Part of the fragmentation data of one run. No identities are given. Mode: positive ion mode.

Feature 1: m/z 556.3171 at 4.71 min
[89.0592 100]
[553.3323 99]
[539.3645 83]
[537.3934 81]
[403.6826 73]
[553.2877 69]
[554.3388 53]
[436.2215 51]
[213.1130 50]
[279.1726 50]

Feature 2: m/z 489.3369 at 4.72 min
[489.3367 100]
[487.2838 46]
[487.3208 21]
[127.0779 9]
[317.1749 9]
[193.1380 5]
[447.2865 5]
[163.0708 5]
[428.2915 5]
[486.2431 5]

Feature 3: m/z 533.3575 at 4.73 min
[533.3643 100]
[531.3152 60]
[531.3640 16]
[431.2402 10]
[184.0741 6]
[357.2214 6]
[477.3163 5]
[227.1263 5]
[387.2442 5]
[513.2648 5]

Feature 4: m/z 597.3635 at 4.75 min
[597.3604 100]
[595.3905 19]
[595.3301 15]
[581.4183 15]
[303.2009 9]
[468.2521 9]
[594.3696 9]
[413.1848 7]
[251.1617 7]
[591.0229 7]

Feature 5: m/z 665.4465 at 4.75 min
[665.4459 100]
[663.4017 29]
[663.4489 14]
[662.3925 11]
[315.1680 9]
[256.1560 8]
[321.1851 8]
[663.3280 8]
[351.2120 7]
[627.3311 7]

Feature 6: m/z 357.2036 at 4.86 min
[357.2042 100]
[355.2764 2]
[355.1926 2]
[350.6932 2]
[341.2401 2]
[84.0796 2]
[257.1403 2]
[97.0642 1]
[167.1487 1]
[283.1669 1]

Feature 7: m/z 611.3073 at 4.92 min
[611.3038 100]
[609.3283 11]
[608.3408 7]
[424.2090 6]
[353.1812 5]
[83.0482 5]
[423.1960 5]
[437.2173 5]
[467.1810 5]
[575.3824 5]

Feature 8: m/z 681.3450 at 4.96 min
[681.3464 100]
[679.4564 55]
[679.4036 50]
[679.3259 29]
[678.4042 23]
[283.1491 14]
[153.0910 13]
[181.1235 12]
[375.2145 11]
[560.3835 11]

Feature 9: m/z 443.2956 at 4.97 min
[443.2957 100]
[441.2298 15]
[441.2948 13]
[161.0877 11]
[396.1895 11]
[199.1492 10]
[231.0957 10]
[195.0590 9]
[231.0506 9]
[317.1447 9]

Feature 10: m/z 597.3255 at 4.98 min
[597.3277 100]
[595.3439 29]
[409.2307 7]
[437.2014 5]
[410.2269 3]
[227.1275 2]
[594.3289 2]
[338.1009 2]
[581.4380 2]
[333.1945 2]

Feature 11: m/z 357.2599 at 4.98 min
[357.2585 100]
[355.2836 21]
[336.1744 12]
[257.1495 10]
[121.0999 8]
[129.0768 8]
[266.1102 8]
[81.0339 8]
[109.0985 8]
[300.1176 8]

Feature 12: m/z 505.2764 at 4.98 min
[503.3425 100]
[505.2701 97]
[317.1735 56]
[318.1741 21]
[502.3271 19]
[319.1910 16]
[503.2413 14]
[313.1072 10]
[260.1478 9]
[334.1805 9]
